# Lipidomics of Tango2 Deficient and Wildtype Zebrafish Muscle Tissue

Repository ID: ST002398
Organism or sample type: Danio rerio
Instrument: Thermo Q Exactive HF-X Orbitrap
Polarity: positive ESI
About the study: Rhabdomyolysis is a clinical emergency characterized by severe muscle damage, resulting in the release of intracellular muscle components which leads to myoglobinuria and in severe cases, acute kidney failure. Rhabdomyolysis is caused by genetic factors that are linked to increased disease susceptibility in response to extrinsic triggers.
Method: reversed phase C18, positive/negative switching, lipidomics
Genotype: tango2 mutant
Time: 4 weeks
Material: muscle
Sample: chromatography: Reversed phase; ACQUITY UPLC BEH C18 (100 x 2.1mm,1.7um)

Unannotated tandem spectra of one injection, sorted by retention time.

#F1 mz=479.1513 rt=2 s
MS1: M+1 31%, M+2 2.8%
strong (>30%): 97.0112
medium (5-30%): 479.1518
weak (<5%): 216.0030 216.0266

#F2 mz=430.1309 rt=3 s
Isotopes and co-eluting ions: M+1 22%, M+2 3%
strong (>30%): 97.0112
medium (5-30%): 430.1317
weak (<5%): 360.0315

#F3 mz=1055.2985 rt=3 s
strong (>30%): 73.0475 149.0452 167.0557 225.0434 239.0952 299.0622 300.0626 355.0700 356.0706 359.0290

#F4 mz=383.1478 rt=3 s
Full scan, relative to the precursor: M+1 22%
strong (>30%): 383.1480
medium (5-30%): 343.1357 363.1418
weak (<5%): 81.0705 210.0906 360.0302

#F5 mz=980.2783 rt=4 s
strong (>30%): 73.0475 91.0579 167.0555 225.0432 239.0954 299.0619 355.0704 359.0291
medium (5-30%): 149.0450 285.0098

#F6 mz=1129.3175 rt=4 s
strong (>30%): 91.0579 167.0557 225.0433 239.0951 285.0098 299.0620 355.0701 356.0709 359.0288 360.0297

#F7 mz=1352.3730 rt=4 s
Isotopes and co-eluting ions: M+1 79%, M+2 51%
strong (>30%): 149.0452 167.0557 221.0848 225.0432 239.0954 285.0098 299.0621 355.0706 359.0288
medium (5-30%): 300.0633

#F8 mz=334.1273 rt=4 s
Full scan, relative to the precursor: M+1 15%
strong (>30%): 294.1152 314.1214 334.1277
weak (<5%): 274.1095

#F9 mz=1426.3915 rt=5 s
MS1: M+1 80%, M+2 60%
strong (>30%): 167.0557 225.0430 239.0952 285.0097 299.0620 355.0705 359.0287
medium (5-30%): 149.0452 221.0847 300.0624

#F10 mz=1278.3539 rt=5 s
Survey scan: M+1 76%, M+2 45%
strong (>30%): 149.0449 167.0558 225.0432 239.0952 285.0099 299.0623 300.0634 355.0698 359.0291
medium (5-30%): 221.0840

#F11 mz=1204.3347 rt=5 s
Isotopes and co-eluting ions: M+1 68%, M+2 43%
strong (>30%): 91.0580 167.0557 225.0431 239.0952 285.0101 299.0620 355.0705 359.0282
medium (5-30%): 149.0452 221.0850

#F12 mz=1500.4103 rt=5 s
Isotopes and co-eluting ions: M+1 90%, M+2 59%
strong (>30%): 149.0451 167.0555 225.0432 239.0951 299.0619 355.0710 359.0285
medium (5-30%): 221.0847 285.0103 300.0622

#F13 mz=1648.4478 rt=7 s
strong (>30%): 167.0556 225.0432 239.0953 299.0618 355.0702 359.0289
medium (5-30%): 149.0450 221.0853 285.0103 360.0298

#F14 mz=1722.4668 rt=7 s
strong (>30%): 167.0557 221.0846 225.0431 239.0952 285.0100 299.0619 355.0704 359.0292
medium (5-30%): 149.0450 300.0630

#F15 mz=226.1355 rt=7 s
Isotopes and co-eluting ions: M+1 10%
strong (>30%): 226.1357
weak (<5%): 151.0884 208.1234

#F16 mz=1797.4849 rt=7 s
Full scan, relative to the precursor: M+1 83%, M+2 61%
strong (>30%): 149.0453 167.0557 221.0846 225.0430 239.0952 285.0105 299.0621 300.0630 355.0705 359.0288

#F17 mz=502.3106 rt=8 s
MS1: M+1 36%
strong (>30%): 502.3110
weak (<5%): 73.0475 91.0578 167.0557 299.0619 344.9776 415.0379 439.8453 487.2873 495.8323

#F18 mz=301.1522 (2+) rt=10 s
strong (>30%): 70.0658 84.0814 85.0767 277.1550 301.1526
medium (5-30%): 56.0502 190.0868 215.8329 261.1402 281.1462

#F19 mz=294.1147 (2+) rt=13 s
strong (>30%): 294.1158
medium (5-30%): 97.0112 147.0605 161.0699 170.0966 184.1123 212.1073 274.1090
weak (<5%): 169.0763 217.5237

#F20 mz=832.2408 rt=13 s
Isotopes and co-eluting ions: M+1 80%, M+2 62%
strong (>30%): 91.0577 167.0554 239.0945 285.0091 299.0616 355.0696 359.0310
medium (5-30%): 73.0477 225.0441 415.0380

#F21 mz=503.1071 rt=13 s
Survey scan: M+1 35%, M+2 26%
strong (>30%): 91.0580 167.0556 299.0617 344.9766
medium (5-30%): 73.0474 149.0449 239.0938 281.0518 359.0283 415.0362

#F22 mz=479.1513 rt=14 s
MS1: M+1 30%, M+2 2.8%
strong (>30%): 97.0112
medium (5-30%): 479.1517
weak (<5%): 215.9998 216.0232

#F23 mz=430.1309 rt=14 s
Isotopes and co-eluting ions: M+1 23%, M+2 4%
strong (>30%): 97.0112
medium (5-30%): 430.1314

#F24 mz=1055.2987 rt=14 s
strong (>30%): 73.0475 91.0580 149.0452 167.0555 225.0432 239.0952 299.0618 355.0703 356.0714 359.0288

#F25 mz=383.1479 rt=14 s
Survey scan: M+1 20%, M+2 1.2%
strong (>30%): 383.1481
medium (5-30%): 343.1356 363.1419
weak (<5%): 81.0704 210.0903 360.0278

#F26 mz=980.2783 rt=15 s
strong (>30%): 73.0475 91.0580 167.0557 225.0431 239.0952 299.0620 355.0702 359.0288
medium (5-30%): 149.0451 285.0102

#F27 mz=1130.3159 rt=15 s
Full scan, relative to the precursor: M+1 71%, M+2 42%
strong (>30%): 91.0579 149.0452 167.0557 225.0433 239.0953 285.0092 299.0622 355.0701 359.0289 360.0292

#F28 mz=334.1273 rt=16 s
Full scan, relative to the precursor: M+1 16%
strong (>30%): 294.1150 314.1212 334.1275
weak (<5%): 60.9087 274.1088 301.6845

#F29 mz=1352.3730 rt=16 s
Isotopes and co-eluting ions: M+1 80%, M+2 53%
strong (>30%): 167.0556 225.0432 239.0951 299.0619 355.0701 359.0293
medium (5-30%): 149.0448 221.0849 300.0633 360.0285

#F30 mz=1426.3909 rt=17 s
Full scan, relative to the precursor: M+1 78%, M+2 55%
strong (>30%): 149.0451 167.0556 221.0847 225.0429 239.0952 285.0099 299.0620 355.0702 359.0287
medium (5-30%): 300.0630
